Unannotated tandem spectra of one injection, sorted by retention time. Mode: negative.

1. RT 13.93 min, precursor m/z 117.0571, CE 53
strong, > 40 %:
73.0298, 91.9717, 99.9271, 117.0572

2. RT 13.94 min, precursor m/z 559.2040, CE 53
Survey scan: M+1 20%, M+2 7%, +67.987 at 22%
medium, 10–40 %:
76.5005, 141.6466, 197.7435, 269.7331
strong, > 40 %:
78.9595

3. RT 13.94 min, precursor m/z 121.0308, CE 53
medium, 10–40 %:
56.0527, 67.6520, 69.9537, 78.7629
strong, > 40 %:
121.0307

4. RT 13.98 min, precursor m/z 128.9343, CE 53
strong, > 40 %:
50.9744, 64.0660, 84.9438, 93.9951

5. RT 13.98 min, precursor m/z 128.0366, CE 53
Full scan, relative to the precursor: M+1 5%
medium, 10–40 %:
51.8462, 57.9828, 63.8579, 85.7945
strong, > 40 %:
96.2076, 99.0476, 128.0368

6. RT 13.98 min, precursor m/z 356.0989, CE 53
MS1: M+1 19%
strong, > 40 %:
64.1767, 64.4727, 65.1014, 66.1149, 112.6160, 113.0266, 145.4587, 148.3211, 216.4238, 233.7173, 256.1379, 259.6206

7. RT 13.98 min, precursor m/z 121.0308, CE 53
strong, > 40 %:
75.4470, 92.3403, 94.0307

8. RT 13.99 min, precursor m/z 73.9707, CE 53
strong, > 40 %:
50.9285, 56.6123, 65.2916

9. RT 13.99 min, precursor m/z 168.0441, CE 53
weak, ≤ 10 %:
53.4310, 60.2807, 65.4917, 68.5006, 88.6590, 92.5794, 143.3591
strong, > 40 %:
78.9595

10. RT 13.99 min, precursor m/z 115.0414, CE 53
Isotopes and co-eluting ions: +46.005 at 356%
strong, > 40 %:
53.9502, 62.9780, 70.9973, 106.9737

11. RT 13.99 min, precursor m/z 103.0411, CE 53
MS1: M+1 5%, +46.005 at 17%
strong, > 40 %:
58.5781, 69.6181, 82.1050, 85.4227

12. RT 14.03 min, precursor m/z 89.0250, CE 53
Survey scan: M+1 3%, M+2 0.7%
weak, ≤ 10 %:
71.0139, 87.0093
strong, > 40 %:
89.0252

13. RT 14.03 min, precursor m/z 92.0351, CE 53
weak, ≤ 10 %:
56.9844, 66.9310, 70.6763, 76.2364, 77.2603
strong, > 40 %:
92.0353

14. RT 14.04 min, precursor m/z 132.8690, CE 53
weak, ≤ 10 %:
57.1286
medium, 10–40 %:
72.4709, 84.6409, 91.9741, 118.4323
strong, > 40 %:
132.8692

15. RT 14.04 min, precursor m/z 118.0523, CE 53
medium, 10–40 %:
72.0515, 89.1055, 93.0509, 118.0528
strong, > 40 %:
72.0093, 74.0250

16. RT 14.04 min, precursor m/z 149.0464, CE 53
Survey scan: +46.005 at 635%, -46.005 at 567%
strong, > 40 %:
53.5488, 58.8696, 63.8005, 70.2389, 89.0250, 96.6647, 99.6283, 105.8139

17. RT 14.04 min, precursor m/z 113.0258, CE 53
weak, ≤ 10 %:
68.6186, 84.9559, 85.0301, 92.7760
strong, > 40 %:
68.9959

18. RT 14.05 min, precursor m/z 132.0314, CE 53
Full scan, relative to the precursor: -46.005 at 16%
strong, > 40 %:
58.9941, 85.9743, 88.0411, 91.9711, 121.8621

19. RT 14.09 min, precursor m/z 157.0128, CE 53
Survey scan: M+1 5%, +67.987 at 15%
medium, 10–40 %:
50.6268, 50.9561, 56.1189, 70.8614, 70.9151, 72.6760, 79.7597, 84.7190
strong, > 40 %:
89.0251

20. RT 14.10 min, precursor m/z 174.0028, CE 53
weak, ≤ 10 %:
51.2947, 52.5611, 66.9826, 72.7429, 77.3502, 85.7346, 93.3160
strong, > 40 %:
61.9882

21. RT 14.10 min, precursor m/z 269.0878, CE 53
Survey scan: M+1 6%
strong, > 40 %:
53.0054, 89.0253, 185.8657, 207.8340, 227.8259, 231.0724

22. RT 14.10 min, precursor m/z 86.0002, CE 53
strong, > 40 %:
51.1651, 86.0000

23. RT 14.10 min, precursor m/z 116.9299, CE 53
medium, 10–40 %:
71.9232, 79.0448, 84.8675
strong, > 40 %:
71.0504, 73.0299, 99.9268, 116.9296

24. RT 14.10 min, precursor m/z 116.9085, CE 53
strong, > 40 %:
71.0502, 73.0297, 99.9266

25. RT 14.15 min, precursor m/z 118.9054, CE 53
strong, > 40 %:
53.0076, 58.3068, 69.5794, 69.6207, 83.3170, 84.7995, 89.1081, 108.9124

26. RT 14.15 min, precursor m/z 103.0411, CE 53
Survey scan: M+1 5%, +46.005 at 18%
strong, > 40 %:
56.4546, 63.7712, 74.0250, 91.7772

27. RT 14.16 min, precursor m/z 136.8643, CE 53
medium, 10–40 %:
53.0872, 56.8170, 60.4350, 103.6290, 105.4665, 125.4982
strong, > 40 %:
93.0351, 136.8643

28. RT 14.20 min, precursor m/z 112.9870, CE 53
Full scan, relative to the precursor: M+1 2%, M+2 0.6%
weak, ≤ 10 %:
50.9412, 54.2366, 65.5224, 85.0300
strong, > 40 %:
68.9958

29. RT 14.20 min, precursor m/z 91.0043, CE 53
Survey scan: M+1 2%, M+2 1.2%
strong, > 40 %:
50.8837, 56.2557, 63.0946, 63.6538, 70.2008

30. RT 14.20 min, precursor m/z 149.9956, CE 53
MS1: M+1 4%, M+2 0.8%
strong, > 40 %:
62.6110, 69.8750, 86.3762, 91.9749, 127.6582, 149.9959

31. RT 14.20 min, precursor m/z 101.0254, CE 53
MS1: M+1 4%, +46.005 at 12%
strong, > 40 %:
59.0136, 73.0296, 73.9946, 74.0382, 85.8859, 91.9769

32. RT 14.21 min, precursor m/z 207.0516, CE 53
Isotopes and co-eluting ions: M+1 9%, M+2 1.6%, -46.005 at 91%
strong, > 40 %:
54.8481, 76.2100, 80.6649, 86.7722, 90.2023, 176.9453

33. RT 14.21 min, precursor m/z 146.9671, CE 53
weak, ≤ 10 %:
56.9995, 77.9668, 91.9741
medium, 10–40 %:
58.9587, 87.9257, 89.0253
strong, > 40 %:
61.9883

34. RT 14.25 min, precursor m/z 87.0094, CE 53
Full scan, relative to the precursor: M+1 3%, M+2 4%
medium, 10–40 %:
51.6255, 64.6202, 71.7538
strong, > 40 %:
87.0095

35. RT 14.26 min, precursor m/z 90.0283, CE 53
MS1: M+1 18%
weak, ≤ 10 %:
52.0196, 56.9611, 58.0839, 62.8933, 68.0783, 70.0519, 71.8983, 81.1027, 84.0167
strong, > 40 %:
90.0285

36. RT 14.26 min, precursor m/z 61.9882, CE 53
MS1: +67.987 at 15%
strong, > 40 %:
61.9883

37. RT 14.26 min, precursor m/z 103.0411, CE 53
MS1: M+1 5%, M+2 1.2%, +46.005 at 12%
medium, 10–40 %:
62.0574
strong, > 40 %:
59.0137, 73.0297, 103.0414

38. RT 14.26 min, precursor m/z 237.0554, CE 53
strong, > 40 %:
60.9839, 96.8808, 127.0525, 169.8967

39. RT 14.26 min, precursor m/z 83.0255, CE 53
medium, 10–40 %:
55.2009
strong, > 40 %:
55.6568, 83.0255

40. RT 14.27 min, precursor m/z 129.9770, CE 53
strong, > 40 %:
61.9881, 85.6073, 121.0646

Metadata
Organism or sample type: Rattus norvegicus
Mass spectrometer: Thermo Q Exactive Orbitrap
Study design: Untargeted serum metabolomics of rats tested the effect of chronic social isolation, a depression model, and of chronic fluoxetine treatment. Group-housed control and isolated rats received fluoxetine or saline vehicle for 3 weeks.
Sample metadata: time: 3 weeks treatment; material: serum; treatment: vehicle (saline); health: control (group housed); chromatography: HILIC; SeQuant ZIC-HILIC (150 x 2.1mm,5um)
Title: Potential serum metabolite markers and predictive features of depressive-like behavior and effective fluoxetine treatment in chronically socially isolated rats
